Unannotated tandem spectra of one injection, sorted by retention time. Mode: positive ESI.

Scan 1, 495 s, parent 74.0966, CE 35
[55.0546  74, 56.6854  66, 60.2765  73, 60.8685  61, 65.6501  60, 68.2117  65, 74.0969  999]

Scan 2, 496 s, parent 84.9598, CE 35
[53.5138  523, 56.9651  999, 70.6779  572, 73.8064  778, 77.2278  600, 78.1096  692]

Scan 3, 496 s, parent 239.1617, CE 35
[56.9992  183, 61.0142  137, 67.0547  167, 95.0858  206, 139.1019  141, 217.9572  149, 239.1633  999]

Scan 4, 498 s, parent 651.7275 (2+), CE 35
[56.0499  186, 70.0655  114, 104.0534  999, 133.0324  171, 150.0591  536, 173.5254  90, 173.5547  88, 246.0915  93, 281.0999  119, 511.6850  104]

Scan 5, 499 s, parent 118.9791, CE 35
[52.0834  275, 55.0546  281, 63.0414  276, 72.0447  534, 72.0812  538, 87.0809  361, 91.0546  999]

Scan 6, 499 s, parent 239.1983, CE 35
[80.0123  67, 81.0701  100, 103.9430  59, 109.1014  64, 239.1992  999]

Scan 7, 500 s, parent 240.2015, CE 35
[53.0042  278, 165.0721  262, 219.9327  288, 240.2027  999]

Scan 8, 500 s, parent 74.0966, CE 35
[53.2181  43, 55.0546  70, 62.7852  50, 65.2375  49, 74.0969  999]

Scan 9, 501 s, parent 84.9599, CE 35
[50.4474  906, 52.8479  645, 54.1816  700, 56.9650  961, 65.1403  809, 76.8305  999]

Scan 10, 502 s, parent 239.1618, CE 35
[80.9482  192, 95.0858  226, 140.0910  133, 147.9438  125, 180.8274  124, 223.9511  129, 239.1625  999]

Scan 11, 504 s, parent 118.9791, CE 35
[69.0702  999, 72.0448  617, 72.0812  665, 87.0810  696, 91.0546  993]

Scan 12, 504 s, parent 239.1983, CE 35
[73.0611  61, 81.0703  100, 95.0860  129, 119.0855  76, 138.8708  61, 151.1124  111, 165.1283  67, 239.1992  999]

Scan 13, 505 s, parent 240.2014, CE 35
[104.0460  439, 144.0132  467, 200.8966  434, 240.2028  999]

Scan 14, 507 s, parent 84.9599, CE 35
[56.9650  965, 57.0704  735, 60.9019  748, 69.8817  999]

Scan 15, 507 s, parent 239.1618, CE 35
[55.0546  121, 57.0701  116, 67.0546  154, 81.0703  128, 119.0860  129, 121.1014  111, 123.0812  146, 133.8592  112, 193.1229  127, 239.1628  999]

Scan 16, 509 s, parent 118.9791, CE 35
[69.0702  758, 72.0447  999, 72.0812  787, 87.0807  492, 91.0548  757, 99.9515  526]

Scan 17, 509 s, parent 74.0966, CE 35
[50.0153  45, 50.0445  49, 50.6497  48, 64.6708  43, 74.0969  999]

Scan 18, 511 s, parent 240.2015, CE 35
[63.9031  238, 85.0049  274, 133.8552  233, 178.2058  271, 240.2029  999]

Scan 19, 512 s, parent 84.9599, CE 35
[50.8602  818, 53.8376  771, 57.6099  999, 73.7784  740, 73.9768  811]

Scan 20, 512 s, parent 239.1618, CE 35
[67.0545  124, 69.0703  163, 81.0703  257, 109.0654  124, 109.1014  114, 113.0601  320, 127.0758  290, 152.1770  114, 165.1276  128, 239.1626  999]

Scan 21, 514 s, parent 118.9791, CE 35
[56.9424  436, 69.0702  484, 72.0447  751, 72.0810  696, 74.9170  434, 87.0809  482, 91.0546  999, 98.0732  375, 109.0573  382]

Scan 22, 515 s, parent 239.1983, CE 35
[66.0692  65, 69.0703  69, 72.8931  61, 81.0703  106, 105.0704  58, 109.0655  73, 113.0602  113, 127.0758  157, 193.1221  57, 239.1992  999]

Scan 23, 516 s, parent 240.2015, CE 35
[53.9751  286, 150.9364  275, 167.0393  281, 240.2028  999]

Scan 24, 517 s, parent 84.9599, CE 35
[55.2879  999, 59.0193  974]

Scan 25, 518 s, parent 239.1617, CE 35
[55.0544  100, 67.0546  125, 69.0702  100, 80.9482  124, 81.0702  174, 109.0651  126, 109.1016  111, 127.0759  219, 193.1223  155, 239.1629  999]

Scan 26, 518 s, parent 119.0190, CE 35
[65.0829  490, 69.0702  793, 72.0447  619, 87.0808  999, 94.9371  468]

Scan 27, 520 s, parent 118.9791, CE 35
[52.0307  452, 59.0494  657, 66.8829  551, 69.0701  671, 72.0447  570, 72.0811  999, 87.0808  821, 91.0547  758, 106.9019  464]

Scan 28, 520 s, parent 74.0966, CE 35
[50.7264  54, 51.5596  48, 55.0544  57, 74.0969  999]

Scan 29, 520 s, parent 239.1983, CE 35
[95.0859  109, 96.1129  91, 118.9906  94, 119.0862  103, 125.0200  110, 135.1739  112, 176.1487  115, 203.9151  102, 239.1994  999]

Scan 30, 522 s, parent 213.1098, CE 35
[130.1679  6, 213.1107  999]

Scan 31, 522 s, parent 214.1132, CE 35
[67.9277  16, 77.0389  34, 95.0497  38, 110.8552  16, 141.0009  47, 153.9770  18, 159.1780  20, 185.9258  15, 195.0093  16, 214.1141  999]

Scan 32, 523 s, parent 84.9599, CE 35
[52.5459  999, 61.9959  885, 67.5572  779, 73.2537  845, 77.5720  774]

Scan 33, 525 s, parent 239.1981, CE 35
[70.0643  76, 81.0701  163, 91.0547  74, 105.0704  75, 109.0653  209, 123.0445  244, 123.0811  147, 137.0605  85, 193.1228  114, 239.1992  999]

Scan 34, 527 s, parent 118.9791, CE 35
[69.0702  999, 74.1368  558, 77.6423  599, 81.5487  521, 82.8369  551, 84.1974  574, 87.0810  859, 87.7159  487, 98.2720  619, 104.3493  560]

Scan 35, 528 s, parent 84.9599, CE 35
[50.6790  999, 51.7714  884]

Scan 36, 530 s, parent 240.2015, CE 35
[61.9876  338, 124.0480  391, 142.9104  365, 223.2780  379, 240.2023  999]

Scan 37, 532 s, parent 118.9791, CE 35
[60.0852  556, 69.0704  673, 72.0446  750, 72.0811  845, 87.0808  999, 91.0547  659]

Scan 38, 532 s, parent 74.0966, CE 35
[50.2549  40, 52.8542  53, 53.3354  47, 53.6063  46, 64.3211  41, 74.0969  999]

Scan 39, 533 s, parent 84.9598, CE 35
[59.0911  818, 62.7054  848, 64.1793  821, 67.6324  999, 70.5009  798, 75.4854  760]

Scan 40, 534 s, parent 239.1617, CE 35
[57.0701  102, 67.0545  103, 71.0858  93, 80.9482  132, 95.0861  96, 109.0653  102, 123.0444  285, 123.0810  153, 193.1236  100, 239.1626  999]

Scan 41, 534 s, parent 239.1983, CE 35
[95.0857  52, 113.8590  52, 114.9769  53, 123.0244  49, 123.0444  156, 123.0812  108, 147.1175  84, 193.1234  63, 235.9734  55, 239.1992  999]

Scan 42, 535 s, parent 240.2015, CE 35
[59.9465  300, 69.9406  289, 74.0484  292, 151.1544  266, 240.2026  999]

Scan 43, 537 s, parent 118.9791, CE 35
[55.9197  328, 59.0495  443, 61.9976  318, 69.0701  578, 72.0447  999, 72.0811  793, 87.0810  432, 91.0549  394, 99.0851  339, 103.0293  297]

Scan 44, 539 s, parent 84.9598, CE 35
[50.6777  967, 56.9650  865, 62.7404  999, 79.1484  908]

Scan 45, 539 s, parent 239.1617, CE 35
[69.0702  144, 93.0703  154, 95.0497  118, 95.0859  242, 107.0861  199, 121.1016  155, 140.9670  128, 165.1277  131, 213.1220  105, 239.1631  999]

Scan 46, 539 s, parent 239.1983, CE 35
[79.0544  63, 80.9483  69, 81.0701  64, 91.0546  70, 93.9884  60, 95.0861  61, 107.0860  81, 109.0654  65, 123.0445  85, 239.1992  999]

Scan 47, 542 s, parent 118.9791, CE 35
[54.0282  428, 59.0494  451, 69.0703  772, 72.0448  703, 72.0812  425, 83.8721  387, 91.0547  999]

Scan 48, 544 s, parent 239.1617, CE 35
[59.0495  219, 67.0546  100, 80.9484  143, 93.0703  109, 105.0340  207, 119.0858  148, 123.0444  126, 123.0812  128, 151.8427  102, 239.1630  999]

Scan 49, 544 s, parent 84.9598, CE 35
[56.5729  999, 67.5855  792, 72.3525  862, 72.3947  868, 79.3413  934]

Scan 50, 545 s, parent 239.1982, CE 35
[63.0751  52, 80.9480  59, 95.0859  69, 105.0340  74, 107.0861  64, 123.0446  63, 123.0810  121, 193.1220  46, 220.0847  54, 239.1994  999]

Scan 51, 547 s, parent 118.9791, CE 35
[52.9470  452, 60.0497  548, 63.8889  404, 69.0702  999, 72.0447  580, 72.0810  617, 74.0766  464, 87.0808  786]

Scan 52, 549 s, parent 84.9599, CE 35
[52.3399  828, 52.9444  739, 54.7631  801, 55.3792  882, 56.9650  999, 70.7788  993]

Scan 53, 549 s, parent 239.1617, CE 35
[67.0546  122, 80.9482  125, 81.0703  162, 93.0704  111, 95.0857  163, 123.0443  112, 123.0810  179, 137.0603  227, 221.1548  139, 239.1629  999]

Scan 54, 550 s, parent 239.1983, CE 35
[65.0468  60, 81.0702  110, 109.1017  77, 123.0448  52, 123.0809  67, 129.1500  58, 131.1158  62, 137.0604  139, 221.1547  89, 239.1991  999]

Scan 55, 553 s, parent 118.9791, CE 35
[69.0701  835, 72.0447  999, 72.0812  798, 85.1037  496, 87.0809  652, 91.0546  505, 100.0786  424, 102.0477  480, 110.1074  501]

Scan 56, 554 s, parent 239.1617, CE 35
[67.0545  108, 69.0702  208, 93.0702  110, 95.0860  99, 107.0862  136, 123.0807  95, 166.9652  95, 193.1593  133, 221.1546  123, 239.1630  999]

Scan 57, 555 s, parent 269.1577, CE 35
[77.9045  385, 81.0703  999, 83.0859  598, 93.0703  487, 95.0860  674, 104.0713  406, 109.1016  587, 145.0955  417]

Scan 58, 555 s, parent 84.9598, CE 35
[50.9141  872, 52.6149  839, 52.6782  800, 58.3445  910, 59.8691  904, 75.3702  999]

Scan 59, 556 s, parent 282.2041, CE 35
[250.1788  999, 282.2056  303]

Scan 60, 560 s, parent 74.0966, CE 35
[52.2428  32, 52.5332  35, 53.7477  35, 63.7792  44, 65.2601  35, 74.0969  999]

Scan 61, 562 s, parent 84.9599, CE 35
[57.0489  999, 57.9756  820, 61.5939  766, 63.7545  768, 65.3726  771, 70.4143  819, 71.9595  842, 75.3784  774, 80.1387  713]

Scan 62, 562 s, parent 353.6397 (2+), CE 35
[137.0241  999, 138.0273  61, 141.1029  122, 192.0664  84, 233.0931  92, 277.1195  136, 285.6328  207, 286.1345  75, 353.6412  521, 570.2586  73]

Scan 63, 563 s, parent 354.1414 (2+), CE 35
[137.0241  999, 138.0274  73, 141.1029  127, 192.0664  78, 233.0931  92, 277.1194  134, 285.6328  192, 286.1346  64, 354.1427  197, 570.2583  63]

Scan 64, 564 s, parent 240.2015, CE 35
[62.9827  929, 79.0315  810, 196.0513  845, 218.9621  888, 240.2027  999]

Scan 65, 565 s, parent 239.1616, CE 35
[57.0435  291, 57.0502  271, 57.0702  628, 81.0702  288, 95.0859  255, 108.0656  245, 109.1017  352, 193.1598  274, 221.1545  276, 239.1628  999]

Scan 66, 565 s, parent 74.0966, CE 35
[51.1684  33, 51.8299  39, 52.3641  35, 59.4634  37, 59.4655  45, 74.0969  999]

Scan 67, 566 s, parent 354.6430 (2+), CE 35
[137.0240  999, 138.0273  204, 141.1032  143, 192.0664  83, 207.1024  174, 233.0933  82, 277.1192  85, 285.6328  68, 286.1344  166, 354.6441  127]

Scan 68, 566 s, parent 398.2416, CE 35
[398.2436  999]

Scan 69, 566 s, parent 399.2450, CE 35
[398.2436  298, 399.2468  999]

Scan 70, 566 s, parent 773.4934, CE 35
[398.2436  999]

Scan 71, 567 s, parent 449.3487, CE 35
[74.0970  999, 376.2613  77, 449.3508  79]

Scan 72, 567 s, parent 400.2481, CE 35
[399.2466  602, 400.2495  999, 400.7198  9]

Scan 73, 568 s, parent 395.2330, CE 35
[57.0703  91, 275.1768  57, 276.1802  36, 294.1904  34, 302.1877  88, 303.1912  76, 304.1942  43, 377.2646  698, 378.2674  999, 395.2349  740]

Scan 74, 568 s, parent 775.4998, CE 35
[398.2434  676, 399.2468  999, 400.2495  458]

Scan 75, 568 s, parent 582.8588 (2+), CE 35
[302.1878  28, 395.2350  999, 395.7365  343, 402.1835  23, 404.2400  60, 414.2084  44, 582.8620  62]

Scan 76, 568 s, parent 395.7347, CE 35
[57.0703  79, 275.1767  47, 295.1932  23, 302.1875  73, 303.1912  31, 304.1941  54, 377.2645  44, 378.2674  999, 379.2701  121, 395.7364  359]

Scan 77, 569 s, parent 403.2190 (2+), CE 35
[237.0805  106, 285.0112  108, 302.1877  271, 355.0716  182, 358.2506  78, 376.2610  122, 403.2210  999, 430.1807  470, 431.1835  113, 448.1930  105]

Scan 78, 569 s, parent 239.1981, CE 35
[57.0702  183, 69.0703  129, 80.9479  103, 81.0702  99, 83.0859  88, 95.0860  150, 109.1012  92, 123.0446  140, 128.9702  86, 239.1992  999]

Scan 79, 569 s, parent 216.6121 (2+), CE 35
[55.0546  134, 57.0702  216, 59.0496  234, 69.0703  999, 71.0860  146, 80.9481  90, 85.1015  92, 89.0600  112, 111.1174  658, 135.0809  170]

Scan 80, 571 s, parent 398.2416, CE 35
[398.2434  999]

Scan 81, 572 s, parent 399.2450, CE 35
[398.2434  300, 399.2468  999]

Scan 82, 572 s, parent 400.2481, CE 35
[53.0601  18, 53.8972  19, 77.9231  19, 81.1000  18, 92.9289  15, 203.9674  21, 208.9173  19, 242.9488  18, 400.2495  999]

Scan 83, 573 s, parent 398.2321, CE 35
[398.2434  999]

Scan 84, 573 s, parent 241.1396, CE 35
[57.0701  38, 67.0545  26, 69.0701  42, 81.0483  16, 81.0702  43, 84.9600  18, 95.0859  21, 121.1014  19, 181.1231  19, 241.1421  999]

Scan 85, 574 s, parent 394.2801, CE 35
[57.0703  68, 209.1297  45, 276.1804  22, 293.2068  23, 294.1905  30, 302.1875  36, 303.1912  47, 376.2612  371, 377.2646  999]

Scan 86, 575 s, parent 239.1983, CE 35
[67.0546  65, 81.0702  97, 95.0860  85, 107.0859  65, 123.0445  102, 133.1017  78, 137.0603  69, 165.1279  139, 175.1483  69, 239.1991  999]

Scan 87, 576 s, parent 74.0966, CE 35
[59.4342  35, 74.0969  999]

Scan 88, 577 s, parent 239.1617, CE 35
[57.0702  124, 67.0546  117, 80.9483  137, 81.0704  124, 105.0703  98, 109.1015  120, 123.0808  122, 133.1017  112, 165.1281  101, 239.1630  999]

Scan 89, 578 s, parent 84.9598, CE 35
[57.1023  739, 62.7364  763, 64.7195  999, 66.2131  796, 66.3045  817, 73.0590  805, 77.2655  791, 78.1794  761, 78.5957  920, 78.7315  825]

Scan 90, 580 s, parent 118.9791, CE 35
[57.9428  835, 69.0702  848, 72.0811  999]

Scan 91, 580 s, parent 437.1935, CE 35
[303.1218  11, 437.1957  999]

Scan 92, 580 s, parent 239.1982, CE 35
[56.8988  57, 67.0546  67, 80.9482  65, 81.0702  91, 95.0858  110, 119.0860  65, 122.9583  58, 123.1174  87, 179.1075  81, 239.1991  999]

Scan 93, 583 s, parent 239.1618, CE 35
[80.9482  68, 81.0702  78, 93.0702  104, 95.0860  87, 119.0858  117, 135.1172  87, 175.1488  79, 193.1592  165, 225.0613  68, 239.1629  999]

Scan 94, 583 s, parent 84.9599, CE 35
[54.5015  823, 58.7633  999, 82.1201  906]

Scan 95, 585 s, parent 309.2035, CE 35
[57.0703  50, 59.0495  47, 66.0740  44, 68.0344  47, 80.9482  92, 84.9600  58, 195.1816  54, 249.1858  67, 275.0576  44, 309.2048  999]

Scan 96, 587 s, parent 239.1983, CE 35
[67.0545  89, 80.9482  82, 81.0702  77, 93.0702  66, 95.0861  71, 109.1016  63, 119.0860  84, 133.1017  80, 193.1592  83, 239.1991  999]

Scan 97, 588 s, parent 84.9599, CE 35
[59.2957  999, 60.9579  976, 64.7312  937, 64.7810  823, 66.1007  916, 74.6376  983]

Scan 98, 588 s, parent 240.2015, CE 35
[80.9482  718, 103.0514  332, 110.1401  384, 123.8855  335, 240.2026  999]

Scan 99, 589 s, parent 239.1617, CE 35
[83.8830  91, 93.0703  94, 95.0859  78, 105.0700  90, 119.0862  160, 135.1172  109, 193.1589  162, 239.1629  999]

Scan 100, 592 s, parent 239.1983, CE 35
[57.0702  65, 58.9146  49, 67.0544  45, 69.0704  50, 81.0702  95, 82.9658  47, 93.0701  54, 95.0860  104, 168.2135  48, 239.1992  999]

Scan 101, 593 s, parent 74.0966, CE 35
[53.6647  23, 54.8366  27, 55.0545  40, 63.6075  22, 71.1843  27, 74.0969  999]

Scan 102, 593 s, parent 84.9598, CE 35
[53.9703  812, 56.9651  989, 57.0800  999, 78.1142  869]

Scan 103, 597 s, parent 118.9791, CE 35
[69.0703  740, 72.0448  577, 91.0545  999, 115.0754  419]

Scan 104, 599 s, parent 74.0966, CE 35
[55.0545  30, 63.5771  25, 67.5629  21, 74.0969  999]

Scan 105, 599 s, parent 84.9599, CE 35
[56.9651  999, 57.1250  808, 60.4396  832, 70.3772  819, 76.7844  820, 81.5024  721]

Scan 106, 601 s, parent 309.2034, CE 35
[65.9506  42, 84.9599  76, 217.9573  47, 221.1176  69, 309.2045  999]

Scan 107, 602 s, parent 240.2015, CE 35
[200.8184  385, 209.8177  377, 213.8567  368, 240.2027  999]

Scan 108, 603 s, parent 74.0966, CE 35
[56.9407  17, 59.2805  19, 59.5051  18, 62.5801  21, 74.0969  999]

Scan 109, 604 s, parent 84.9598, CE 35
[51.6610  716, 66.5783  778, 71.2025  786, 76.1005  760, 81.5204  999, 82.7952  790]

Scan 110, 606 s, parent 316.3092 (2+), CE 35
[58.0656  786, 140.1441  310, 316.3105  284, 321.2776  36, 377.3408  46, 433.4030  39, 436.4141  80, 450.4296  96, 492.4771  999, 493.4803  299]

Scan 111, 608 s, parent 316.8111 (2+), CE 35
[58.0656  811, 140.1441  333, 145.0353  70, 285.1928  51, 316.8121  123, 436.4145  51, 450.4300  83, 492.4772  999, 493.4803  349, 494.4827  52]

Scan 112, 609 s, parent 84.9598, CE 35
[50.4334  936, 60.6516  999, 82.1875  765]

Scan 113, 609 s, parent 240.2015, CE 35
[52.7111  250, 53.2917  270, 56.2400  269, 59.6408  260, 69.6049  274, 101.4508  259, 149.1625  267, 173.5477  999, 193.3277  303, 240.2021  916]

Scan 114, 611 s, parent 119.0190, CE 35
[59.0493  908, 61.9651  724, 72.0812  863, 91.0548  999]

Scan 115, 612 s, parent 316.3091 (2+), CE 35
[58.0655  672, 84.9600  27, 140.1441  297, 142.6487  30, 316.3102  227, 394.3676  40, 436.4147  70, 450.4295  71, 492.4773  999, 493.4800  278]

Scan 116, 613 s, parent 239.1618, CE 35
[51.9229  92, 57.0701  109, 63.0161  100, 74.0905  96, 81.0702  168, 91.0546  142, 119.0863  124, 202.8843  89, 210.0000  100, 239.1627  999]

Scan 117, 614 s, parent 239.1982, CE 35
[57.0701  77, 59.0271  55, 67.0548  77, 95.0861  72, 109.1015  68, 119.0858  70, 182.9703  66, 239.1991  999]

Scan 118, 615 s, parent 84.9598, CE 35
[54.6320  770, 55.1494  999, 64.9416  732, 74.2991  901, 77.2637  735, 77.7071  752, 81.6183  904, 82.9240  934]

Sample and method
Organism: Vibrio cholerae
MS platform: Thermo Fusion Orbitrap
Study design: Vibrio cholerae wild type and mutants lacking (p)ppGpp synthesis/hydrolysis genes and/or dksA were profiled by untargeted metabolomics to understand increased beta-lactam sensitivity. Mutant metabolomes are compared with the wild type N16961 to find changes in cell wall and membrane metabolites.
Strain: N16961 background
Method: rp pos
Material: bacterial cells
Genotype: wild type
Sample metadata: sample source: Bacterial origin
Study: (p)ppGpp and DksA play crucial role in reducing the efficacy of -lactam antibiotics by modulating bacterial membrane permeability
